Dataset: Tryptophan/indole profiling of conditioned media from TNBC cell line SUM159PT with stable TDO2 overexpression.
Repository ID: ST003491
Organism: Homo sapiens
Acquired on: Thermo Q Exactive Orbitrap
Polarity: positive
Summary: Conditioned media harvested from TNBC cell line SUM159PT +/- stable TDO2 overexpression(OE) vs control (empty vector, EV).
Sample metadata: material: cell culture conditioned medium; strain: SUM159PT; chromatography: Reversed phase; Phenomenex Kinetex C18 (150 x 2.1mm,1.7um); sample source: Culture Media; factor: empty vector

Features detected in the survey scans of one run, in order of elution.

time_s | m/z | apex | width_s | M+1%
106 | 355.136 | 1.3e5 | 2 | -
106 | 337.104 | 1.2e5 | 2 | -
106 | 184.133 | 1.1e5 | 2 | -
106 | 305.116 | 1.1e5 | 1 | -
106 | 91.054 | 1.1e5 | 2 | -
106 | 315.143 | 1.0e5 | 3 | -
106 | 257.167 | 1.0e5 | 3 | -
106 | 176.107 | 9.5e4 | 2 | -
106 | 69.033 | 8.3e4 | 2 | -
106 | 183.086 | 8.3e4 | 2 | -
106 | 211.144 | 8.0e4 | 2 | -
106 | 123.049 | 7.9e4 | 11 | -
106 | 85.028 | 7.8e4 | 2 | -
106 | 181.576 | 7.3e4 | 2 | -
106 | 202.143 | 7.2e4 | 1 | -
106 | 199.549 | 6.7e4 | 1 | -
106 | 220.062 | 6.5e4 | 1 | -
106 | 173.096 | 4.6e4 | 1 | -
106 | 345.153 | 4.5e4 | 2 | -
106 | 91.006 | 3.6e4 | 7 | -
107 | 110.522 | 3.4e5 | 5 | -
107 | 238.107 | 3.3e5 | 1 | -
107 | 109.022 | 3.1e5 | 10 | -
107 | 217.191 | 2.9e5 | 2 | -
107 | 189.565 | 2.5e5 | 2 | -
107 | 109.101 | 2.4e5 | 2 | -
107 | 262.021 | 1.9e5 | 2 | -
107 | 156.081 | 1.9e5 | 1 | -
107 | 198.551 | 1.8e5 | 2 | -
107 | 95.044 | 1.7e5 | 11 | -
107 | 114.017 | 1.7e5 | 9 | -
107 | 173.117 | 9.7e4 | 2 | -
107 | 197.551 | 9.6e4 | 2 | -
107 | 260.021 | 8.9e4 | 1 | -
107 | 264.017 | 6.9e4 | 2 | -
107 | 318.227 | 5.7e4 | 2 | -
107 | 89.008 | 4.9e4 | 6 | -
107 | 185.153 | 4.8e4 | 2 | -
107 | 162.984 | 4.7e4 | 9 | -
107 | 258.170 | 4.3e4 | 5 | -
107 | 92.503 | 4.2e4 | 6 | -
107 | 98.060 | 3.4e4 | 7 | -
107 | 297.132 | 2.8e4 | 2 | -
107 | 111.519 | 5.7e5 | 9 | -
107 | 109.522 | 4.8e5 | 9 | -
107 | 198.017 | 3.2e5 | 8 | -
107 | 112.519 | 3.1e5 | 5 | -
107 | 196.017 | 3.1e5 | 9 | -
107 | 183.010 | 3.0e5 | 10 | -
107 | 223.988 | 2.3e5 | 12 | -
107 | 91.504 | 2.2e5 | 10 | -
107 | 81.045 | 2.0e5 | 9 | -
107 | 74.096 | 1.9e5 | 11 | -
107 | 164.067 | 1.8e5 | 9 | -
107 | 200.012 | 1.6e5 | 8 | -
107 | 127.112 | 1.6e5 | 4 | -
107 | 296.243 | 1.5e5 | 1 | -
107 | 160.983 | 1.4e5 | 11 | -
107 | 152.995 | 1.4e5 | 11 | -
107 | 180.044 | 1.4e5 | 7 | -
107 | 226.012 | 1.3e5 | 11 | -
107 | 116.107 | 1.2e5 | 6 | -
107 | 287.146 | 1.1e5 | 2 | -
107 | 213.112 | 1.1e5 | 2 | -
107 | 143.981 | 9.9e4 | 11 | -
107 | 130.522 | 9.3e4 | 8 | -
107 | 169.086 | 9.2e4 | 7 | -
107 | 151.112 | 8.7e4 | 6 | -
107 | 208.039 | 8.6e4 | 10 | -
107 | 199.015 | 8.5e4 | 8 | -
107 | 295.211 | 8.4e4 | 1 | -
107 | 288.216 | 8.2e4 | 1 | -
107 | 73.532 | 8.1e4 | 9 | -
107 | 98.961 | 7.5e4 | 12 | -
107 | 133.101 | 7.1e4 | 2 | -
107 | 228.007 | 6.7e4 | 9 | -
107 | 224.011 | 6.6e4 | 5 | -
107 | 217.180 | 6.4e4 | 2 | -
107 | 115.015 | 6.0e4 | 6 | -
107 | 151.075 | 6.0e4 | 3 | -
107 | 140.986 | 5.7e4 | 12 | -
107 | 164.143 | 5.6e4 | 2 | -
107 | 195.138 | 5.4e4 | 12 | -
107 | 148.039 | 5.4e4 | 2 | -
107 | 295.151 | 5.3e4 | 2 | -
107 | 199.180 | 5.3e4 | 5 | -
107 | 237.148 | 5.2e4 | 4 | -
107 | 197.117 | 4.7e4 | 5 | -
107 | 102.509 | 4.5e4 | 8 | -
107 | 91.008 | 4.3e4 | 3 | -
107 | 179.106 | 4.2e4 | 6 | -
107 | 182.022 | 4.1e4 | 4 | -
107 | 121.101 | 4.1e4 | 5 | -
107 | 166.991 | 4.0e4 | 8 | -
107 | 120.025 | 4.0e4 | 3 | -
107 | 199.133 | 3.9e4 | 6 | -
107 | 151.096 | 3.8e4 | 5 | -
107 | 255.158 | 3.8e4 | 6 | -
107 | 69.994 | 3.8e4 | 11 | -
107 | 223.180 | 3.7e4 | 3 | -
107 | 159.986 | 3.6e4 | 8 | -
107 | 193.122 | 3.4e4 | 6 | -
107 | 225.111 | 3.3e4 | 2 | -
107 | 209.115 | 3.3e4 | 4 | -
107 | 202.125 | 3.2e4 | 8 | -
107 | 195.020 | 2.9e4 | 7 | -
107 | 241.179 | 2.8e4 | 3 | -
107 | 359.169 | 1.0e5 | 1 | -
107 | 399.162 | 6.9e4 | 1 | -
107 | 209.201 | 4.5e4 | 1 | -
107 | 125.071 | 3.7e4 | 6 | -
108 | 206.081 | 6.4e4 | 2 | -
108 | 271.151 | 7.5e4 | 2 | -
108 | 223.169 | 7.3e4 | 2 | -
108 | 189.112 | 6.7e4 | 1 | -
108 | 186.221 | 5.3e4 | 2 | -
108 | 249.169 | 3.5e4 | 1 | -
108 | 198.149 | 4.5e5 | 1 | -
108 | 365.232 | 3.1e5 | 1 | -
108 | 216.159 | 2.8e5 | 2 | -
108 | 81.070 | 2.3e5 | 2 | -
108 | 200.070 | 2.0e5 | 2 | -
108 | 238.141 | 1.6e5 | 1 | -
108 | 135.117 | 1.2e5 | 4 | -
108 | 95.085 | 1.2e5 | 2 | -
108 | 113.059 | 1.0e5 | 2 | -
108 | 133.033 | 8.8e4 | 4 | -
108 | 363.216 | 7.6e4 | 1 | -
108 | 170.154 | 6.0e4 | 2 | -
108 | 182.018 | 4.6e4 | 9 | -
108 | 267.120 | 4.4e4 | 7 | -
108 | 264.180 | 4.3e4 | 1 | -
108 | 124.041 | 4.2e4 | 3 | -
108 | 241.143 | 3.8e4 | 6 | -
108 | 239.127 | 3.3e4 | 4 | -
108 | 142.987 | 3.1e4 | 6 | -
108 | 90.008 | 3.1e4 | 2 | -
108 | 352.232 | 2.9e4 | 2 | -
108 | 284.910 | 2.8e4 | 6 | -
108 | 68.993 | 2.8e4 | 6 | -
108 | 221.153 | 2.6e4 | 4 | -
108 | 231.159 | 2.5e4 | 1 | -
108 | 202.010 | 2.5e4 | 3 | -
108 | 313.163 | 2.3e4 | 4 | -
109 | 89.507 | 4.3e5 | 10 | -
109 | 110.522 | 3.9e5 | 2 | -
109 | 146.980 | 3.1e5 | 8 | -
109 | 186.131 | 3.0e5 | 7 | 16
109 | 132.035 | 2.8e5 | 6 | -
109 | 207.017 | 2.5e5 | 8 | 10
109 | 120.044 | 1.7e5 | 3 | -
109 | 362.217 | 1.3e5 | 1 | -
109 | 339.141 | 1.3e5 | 2 | -
109 | 229.142 | 1.3e5 | 3 | -
109 | 280.175 | 1.3e5 | 1 | -
109 | 133.530 | 1.3e5 | 5 | -
109 | 269.135 | 1.2e5 | 2 | -
109 | 153.054 | 1.2e5 | 1 | -
109 | 285.130 | 1.1e5 | 2 | -
109 | 263.148 | 1.1e5 | 1 | -
109 | 128.107 | 1.1e5 | 2 | -
109 | 215.983 | 1.0e5 | 13 | -
109 | 334.185 | 1.0e5 | 2 | -
109 | 95.060 | 9.6e4 | 9 | -
109 | 69.045 | 9.6e4 | 11 | -
109 | 138.055 | 8.8e4 | 2 | -
109 | 227.164 | 7.7e4 | 2 | -
109 | 138.995 | 7.2e4 | 10 | -
109 | 157.122 | 6.9e4 | 2 | -
109 | 102.066 | 6.8e4 | 11 | -
109 | 213.982 | 6.7e4 | 12 | -
109 | 139.112 | 6.4e4 | 4 | -
109 | 267.156 | 6.3e4 | 2 | -
109 | 114.558 | 6.1e4 | 7 | -
109 | 209.117 | 5.8e4 | 2 | -
109 | 113.518 | 5.7e4 | 5 | -
109 | 217.979 | 5.5e4 | 13 | -
109 | 288.180 | 5.1e4 | 3 | -
109 | 89.069 | 5.1e4 | 8 | -
109 | 108.023 | 5.1e4 | 8 | -
109 | 209.153 | 5.1e4 | 8 | -
109 | 316.211 | 5.0e4 | 4 | -
109 | 271.237 | 4.8e4 | 1 | -
109 | 373.185 | 4.7e4 | 1 | -
109 | 183.138 | 4.5e4 | 2 | -
109 | 228.159 | 4.5e4 | 2 | -
109 | 303.058 | 4.4e4 | 6 | -
109 | 225.148 | 4.3e4 | 6 | -
109 | 132.032 | 4.2e4 | 7 | -
109 | 118.028 | 4.0e4 | 3 | -
109 | 239.164 | 3.7e4 | 5 | -
109 | 149.096 | 3.7e4 | 7 | -
109 | 185.007 | 3.6e4 | 5 | -
109 | 290.232 | 3.4e4 | 1 | -
109 | 207.174 | 3.4e4 | 2 | -
109 | 302.232 | 3.2e4 | 2 | -
109 | 92.037 | 3.1e4 | 5 | -
109 | 299.183 | 2.7e4 | 4 | -
109 | 269.174 | 2.7e4 | 3 | -
109 | 282.910 | 2.7e4 | 4 | -
109 | 142.984 | 2.7e4 | 4 | -
109 | 265.141 | 2.2e4 | 3 | -
109 | 188.978 | 2.1e4 | 2 | -
109 | 165.991 | 2.1e4 | 5 | -
109 | 219.138 | 1.3e5 | 1 | -
109 | 199.169 | 1.3e5 | 2 | -
109 | 202.216 | 1.0e5 | 1 | -
109 | 253.142 | 4.5e4 | 6 | -
109 | 134.530 | 3.2e4 | 8 | -
109 | 283.263 | 3.1e4 | 7 | -
109 | 251.126 | 2.5e4 | 5 | -
110 | 101.071 | 2.5e5 | 11 | -
110 | 105.042 | 1.4e5 | 11 | -
110 | 130.533 | 7.5e4 | 10 | -
110 | 219.174 | 3.9e4 | 1 | -
110 | 326.196 | 3.1e4 | 4 | -
110 | 524.297 | 2.9e4 | 5 | -
110 | 274.164 | 2.8e4 | 3 | -
110 | 279.120 | 2.5e4 | 2 | -
110 | 134.071 | 1.6e5 | 1 | -
110 | 186.149 | 6.7e4 | 3 | -
110 | 235.132 | 6.6e4 | 2 | -
110 | 244.227 | 5.6e4 | 2 | -
110 | 343.174 | 5.0e4 | 2 | -
110 | 302.196 | 3.8e4 | 4 | -
110 | 354.285 | 3.8e4 | 2 | -
110 | 383.167 | 3.4e4 | 2 | -
110 | 387.200 | 2.9e4 | 2 | -
110 | 223.132 | 2.8e4 | 4 | -
110 | 378.211 | 2.7e4 | 1 | -
110 | 205.017 | 2.1e4 | 6 | -
110 | 309.226 | 3.2e5 | 2 | 16
110 | 331.209 | 2.4e5 | 2 | -
110 | 208.097 | 9.7e4 | 1 | -
110 | 326.253 | 7.4e4 | 1 | -
110 | 194.117 | 2.6e4 | 5 | -
111 | 315.264 | 1.3e5 | 1 | -
111 | 239.089 | 1.2e5 | 2 | -
111 | 146.060 | 1.1e5 | 2 | -
111 | 217.107 | 9.6e4 | 3 | -
111 | 133.033 | 6.9e4 | 3 | -
111 | 150.091 | 3.9e4 | 1 | -
111 | 349.258 | 3.8e4 | 2 | -
111 | 295.226 | 3.1e4 | 2 | -
111 | 320.294 | 2.0e4 | 2 | -
111 | 570.282 | 1.8e4 | 5 | -
111 | 107.070 | 3.6e5 | 2 | -
111 | 212.164 | 3.5e5 | 1 | 15
111 | 230.175 | 2.3e5 | 1 | -
111 | 142.123 | 1.5e5 | 2 | -
111 | 89.060 | 1.2e5 | 2 | -
111 | 252.156 | 1.1e5 | 1 | -
111 | 180.159 | 8.1e4 | 2 | -
111 | 257.135 | 7.3e4 | 1 | -
111 | 208.191 | 4.6e4 | 1 | -
111 | 98.079 | 4.0e4 | 7 | -
111 | 179.070 | 3.8e4 | 2 | -
111 | 177.127 | 3.8e4 | 2 | -
111 | 184.169 | 3.7e4 | 1 | -
111 | 257.222 | 3.6e4 | 2 | -
111 | 132.055 | 3.4e4 | 9 | -
111 | 526.313 | 2.8e4 | 7 | -
111 | 252.216 | 2.6e4 | 3 | -
111 | 313.237 | 2.4e4 | 3 | -
111 | 353.157 | 2.1e4 | 2 | -
111 | 367.209 | 2.1e4 | 5 | -
111 | 376.232 | 2.1e4 | 4 | -
111 | 193.159 | 2.0e4 | 4 | -
111 | 237.109 | 1.8e4 | 1 | -
111 | 391.284 | 1.7e4 | 5 | -
111 | 207.159 | 7.9e4 | 4 | -
111 | 211.169 | 6.7e4 | 2 | -
111 | 242.174 | 5.4e4 | 2 | -
111 | 186.221 | 5.1e4 | 3 | -
111 | 303.120 | 4.2e4 | 4 | -
111 | 251.161 | 3.5e4 | 1 | -
111 | 156.081 | 3.0e4 | 2 | -
111 | 329.193 | 2.4e4 | 1 | -
111 | 129.091 | 2.1e4 | 4 | -
111 | 66.034 | 1.3e4 | 4 | -
112 | 270.611 | 5.7e4 | 1 | -
112 | 228.120 | 4.1e4 | 1 | -
112 | 141.127 | 2.0e4 | 6 | -
112 | 149.060 | 5.8e5 | 1 | 10
112 | 98.984 | 5.1e5 | 1 | -
112 | 84.057 | 5.0e5 | 2 | -
112 | 155.047 | 3.5e5 | 1 | -
112 | 140.011 | 3.2e5 | 1 | -
112 | 216.195 | 1.8e5 | 1 | -
112 | 211.096 | 1.6e5 | 1 | -
112 | 205.060 | 1.5e5 | 1 | -
112 | 361.200 | 1.1e5 | 1 | -
112 | 127.015 | 9.6e4 | 1 | -
112 | 153.127 | 7.2e4 | 2 | -
112 | 228.136 | 6.9e4 | 1 | -
112 | 292.124 | 6.3e4 | 1 | -
112 | 311.146 | 4.9e4 | 1 | -
112 | 289.164 | 3.9e4 | 1 | -
112 | 272.185 | 3.5e4 | 2 | -
112 | 269.201 | 3.4e4 | 1 | -
112 | 441.209 | 3.1e4 | 1 | -
112 | 333.205 | 3.1e4 | 2 | -
112 | 546.281 | 2.1e4 | 4 | -
112 | 130.122 | 2.1e4 | 3 | -
112 | 88.112 | 2.0e4 | 3 | -
112 | 119.085 | 1.8e4 | 3 | -
112 | 97.514 | 1.7e4 | 2 | -
112 | 309.205 | 1.7e4 | 7 | -
112 | 318.279 | 1.7e4 | 4 | -
112 | 150.128 | 1.4e4 | 4 | -
112 | 267.194 | 1.4e4 | 3 | -
112 | 111.117 | 4.1e4 | 1 | -
112 | 165.127 | 2.1e4 | 5 | -
113 | 200.164 | 1.6e5 | 2 | -
113 | 129.127 | 1.3e5 | 2 | -
113 | 222.146 | 3.6e4 | 2 | -
113 | 293.173 | 2.5e4 | 1 | -
113 | 772.584 | 2.2e4 | 10 | -
113 | 245.222 | 2.0e4 | 2 | -
113 | 420.258 | 1.9e4 | 1 | -
113 | 341.250 | 1.8e4 | 3 | -
113 | 610.334 | 1.7e4 | 4 | -
113 | 89.008 | 1.6e4 | 2 | -
113 | 346.222 | 1.4e4 | 2 | -
113 | 295.152 | 1.3e4 | 3 | -
113 | 301.284 | 3.5e5 | 2 | 21
113 | 266.172 | 3.3e5 | 2 | 14
113 | 289.248 | 1.3e5 | 2 | -
113 | 285.289 | 9.8e4 | 2 | -
113 | 198.185 | 9.2e4 | 2 | -
113 | 255.206 | 8.0e4 | 2 | -
113 | 415.232 | 7.2e4 | 2 | -
113 | 384.295 | 6.4e4 | 2 | -
113 | 180.174 | 5.7e4 | 1 | -
113 | 152.016 | 4.8e4 | 3 | -
113 | 455.224 | 4.8e4 | 2 | -
113 | 450.269 | 4.6e4 | 2 | -
113 | 389.250 | 3.8e4 | 2 | -
113 | 433.242 | 3.6e4 | 1 | -
113 | 367.269 | 3.5e4 | 2 | -
113 | 367.172 | 3.4e4 | 2 | -
113 | 172.152 | 3.2e4 | 2 | -
113 | 163.148 | 3.2e4 | 3 | -
113 | 271.274 | 3.0e4 | 1 | -
113 | 184.073 | 1.9e4 | 6 | -
113 | 90.977 | 1.5e4 | 5 | -
113 | 318.227 | 1.5e4 | 3 | -
113 | 80.948 | 1.2e4 | 6 | -
113 | 265.179 | 1.2e4 | 3 | -
113 | 231.251 | 6.1e4 | 2 | -
114 | 83.058 | 5.1e5 | 2 | -
114 | 83.058 | 4.3e5 | 4 | -
114 | 355.063 | 1.8e5 | 5 | 26
114 | 272.258 | 1.1e5 | 1 | -
114 | 110.522 | 1.1e5 | 2 | -
114 | 83.066 | 8.8e4 | 4 | -
114 | 290.268 | 8.7e4 | 2 | -
114 | 151.112 | 7.2e4 | 2 | -
114 | 206.190 | 6.5e4 | 3 | -
114 | 240.232 | 6.1e4 | 5 | -
114 | 830.495 | 4.5e4 | 9 | 65
114 | 288.253 | 4.3e4 | 2 | -
114 | 316.284 | 4.2e4 | 1 | -
114 | 390.247 | 3.8e4 | 2 | -
114 | 84.508 | 3.7e4 | 5 | -
114 | 288.289 | 3.4e4 | 2 | -
114 | 144.138 | 3.3e4 | 2 | -
114 | 175.169 | 3.0e4 | 1 | -
114 | 81.617 | 2.8e4 | 4 | -
114 | 745.556 | 2.6e4 | 6 | -
114 | 87.398 | 2.6e4 | 4 | -
114 | 814.686 | 2.5e4 | 8 | -
114 | 759.571 | 2.4e4 | 5 | -
114 | 227.175 | 2.4e4 | 4 | -
114 | 327.179 | 2.3e4 | 3 | -
114 | 859.526 | 2.1e4 | 6 | -
114 | 297.242 | 2.1e4 | 2 | -
114 | 84.619 | 1.9e4 | 3 | -
114 | 746.604 | 1.8e4 | 8 | -
114 | 286.201 | 1.8e4 | 3 | -
114 | 768.589 | 1.7e4 | 6 | -
114 | 420.763 | 1.7e4 | 1 | -
114 | 731.605 | 1.6e4 | 7 | -
114 | 357.245 | 1.6e4 | 3 | -
114 | 768.552 | 1.5e4 | 8 | -
114 | 346.258 | 1.4e4 | 3 | -
114 | 149.132 | 1.4e4 | 3 | -
114 | 255.195 | 1.3e4 | 3 | -
114 | 344.243 | 1.3e4 | 3 | -
114 | 406.337 | 1.2e4 | 5 | -
114 | 624.349 | 1.1e4 | 3 | -
114 | 744.588 | 1.0e4 | 6 | -
114 | 854.494 | 3.9e4 | 7 | 43
114 | 293.195 | 3.8e4 | 2 | -
114 | 315.178 | 3.2e4 | 3 | -
114 | 408.257 | 1.2e4 | 4 | -
114 | 701.558 | 9.3e3 | 7 | -
114 | 251.163 | 8.4e3 | 5 | -
115 | 239.117 | 1.4e5 | 3 | 16
115 | 200.237 | 4.5e4 | 2 | -
